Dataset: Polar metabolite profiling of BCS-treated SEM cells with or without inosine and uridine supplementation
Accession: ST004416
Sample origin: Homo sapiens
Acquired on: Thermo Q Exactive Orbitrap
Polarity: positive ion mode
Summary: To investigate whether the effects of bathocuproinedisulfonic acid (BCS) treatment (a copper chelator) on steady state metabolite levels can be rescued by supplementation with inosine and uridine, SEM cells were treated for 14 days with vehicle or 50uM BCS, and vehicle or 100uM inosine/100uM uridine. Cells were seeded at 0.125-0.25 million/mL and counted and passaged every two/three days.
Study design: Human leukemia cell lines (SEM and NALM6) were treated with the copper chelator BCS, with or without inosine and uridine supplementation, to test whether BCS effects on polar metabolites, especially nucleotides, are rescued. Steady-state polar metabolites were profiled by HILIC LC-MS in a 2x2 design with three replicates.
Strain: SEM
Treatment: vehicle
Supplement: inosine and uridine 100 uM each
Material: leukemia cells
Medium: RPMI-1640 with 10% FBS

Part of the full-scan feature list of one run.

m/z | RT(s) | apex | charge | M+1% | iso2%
386.996 | 821 | 5.3e4 | - | - | -
621.944 | 821 | 5.0e4 | - | - | -
262.888 | 823 | 4.7e4 | - | - | -
349.040 | 824 | 2.0e5 | - | - | -
621.318 | 824 | 1.9e5 | - | - | -
371.022 | 825 | 3.3e5 | 1 | 16 | -
393.003 | 825 | 1.0e5 | - | - | -
281.029 | 825 | 7.4e4 | - | - | -
366.066 | 826 | 6.3e5 | 1 | 15 | -
711.935 | 826 | 6.7e4 | - | - | -
331.029 | 826 | 4.9e4 | - | - | -
157.170 | 827 | 2.9e5 | - | - | -
175.056 | 827 | 1.5e5 | - | - | -
617.822 | 827 | 9.3e4 | - | - | -
710.077 | 829 | 3.4e5 | - | - | -
70.065 | 829 | 2.2e5 | - | - | -
993.506 | 829 | 1.3e5 | - | - | -
621.067 | 829 | 8.8e4 | - | - | -
560.109 | 829 | 7.2e4 | - | - | -
458.307 | 829 | 4.7e4 | - | - | -
828.089 | 830 | 1.3e5 | - | - | -
175.110 | 831 | 3.4e5 | - | - | -
175.059 | 831 | 1.5e5 | - | - | -
175.135 | 831 | 7.7e4 | - | - | -
401.032 | 831 | 7.1e4 | - | - | -
176.055 | 831 | 4.4e4 | - | - | -
175.108 | 833 | 1.4e5 | - | - | -
159.096 | 833 | 6.0e4 | - | - | -
367.093 | 833 | 5.3e4 | - | - | -
175.104 | 834 | 8.1e4 | - | - | -
317.050 | 834 | 7.4e4 | - | - | -
432.280 | 834 | 5.1e4 | - | - | -
710.220 | 836 | 3.5e5 | - | - | -
621.442 | 836 | 2.5e5 | - | - | -
270.148 | 836 | 2.0e5 | - | - | -
185.118 | 836 | 1.6e5 | - | - | -
295.211 | 836 | 6.7e4 | - | - | -
779.426 | 836 | 5.9e4 | - | - | -
87.079 | 836 | 5.7e4 | - | - | -
127.050 | 836 | 5.5e4 | - | - | -
75.100 | 836 | 4.8e4 | - | - | -
175.111 | 837 | 5.1e5 | - | - | -
709.790 | 837 | 2.8e5 | - | - | -
175.180 | 837 | 2.6e5 | - | - | -
621.193 | 837 | 2.1e5 | 2 | 72 | -
138.105 | 837 | 1.4e5 | - | - | -
253.096 | 837 | 1.4e5 | - | - | -
827.922 | 837 | 1.3e5 | - | - | -
187.132 | 837 | 1.1e5 | - | - | -
766.697 | 837 | 6.4e4 | - | - | -
779.699 | 837 | 5.8e4 | - | - | -
256.263 | 837 | 4.6e4 | - | - | -
157.108 | 838 | 1.3e5 | - | - | -
993.906 | 838 | 9.0e4 | - | - | -
175.134 | 838 | 8.0e4 | - | - | -
435.219 | 838 | 5.0e4 | - | - | -
130.098 | 839 | 5.8e5 | - | - | -
828.590 | 839 | 1.1e5 | - | - | -
179.091 | 839 | 7.2e4 | - | - | -
619.066 | 839 | 6.6e4 | - | - | -
219.109 | 839 | 6.5e4 | - | - | -
213.075 | 839 | 5.5e4 | - | - | -
570.998 | 839 | 4.8e4 | - | - | -
240.152 | 839 | 4.7e4 | - | - | -
155.082 | 839 | 4.7e4 | - | - | -
197.101 | 840 | 6.2e5 | - | - | -
167.104 | 840 | 2.1e5 | - | - | -
138.105 | 840 | 2.0e5 | - | - | -
73.063 | 840 | 7.1e4 | - | - | -
74.024 | 840 | 7.0e4 | - | - | -
122.084 | 840 | 5.6e4 | - | - | -
271.226 | 840 | 4.8e4 | - | - | -
158.092 | 842 | 7.8e5 | - | - | -
70.065 | 842 | 4.1e5 | - | - | -
219.083 | 842 | 2.5e5 | - | - | -
207.109 | 842 | 1.7e5 | - | - | -
709.647 | 842 | 1.6e5 | - | - | -
75.075 | 842 | 1.3e5 | - | - | -
386.206 | 842 | 7.6e4 | - | - | -
295.068 | 842 | 6.8e4 | - | - | -
238.115 | 842 | 6.1e4 | - | - | -
322.295 | 842 | 4.8e4 | - | - | -
175.112 | 843 | 5.3e5 | - | - | -
184.130 | 843 | 3.9e5 | - | - | -
709.934 | 843 | 3.4e5 | - | - | -
175.129 | 843 | 2.0e5 | - | - | -
185.119 | 843 | 1.8e5 | - | - | -
617.822 | 843 | 9.7e4 | 2 | 70 | -
229.091 | 843 | 7.1e4 | - | - | -
712.007 | 843 | 6.2e4 | - | - | -
163.148 | 843 | 4.6e4 | - | - | -
175.125 | 844 | 4.4e5 | - | - | -
185.135 | 844 | 1.4e5 | - | - | -
712.220 | 844 | 1.0e5 | - | - | -
227.212 | 844 | 6.1e4 | - | - | -
186.134 | 844 | 5.7e4 | - | - | -
828.256 | 845 | 1.6e5 | - | - | -
710.649 | 845 | 7.2e4 | - | - | -
277.179 | 845 | 4.7e4 | - | - | -
185.119 | 846 | 1.7e5 | - | - | -
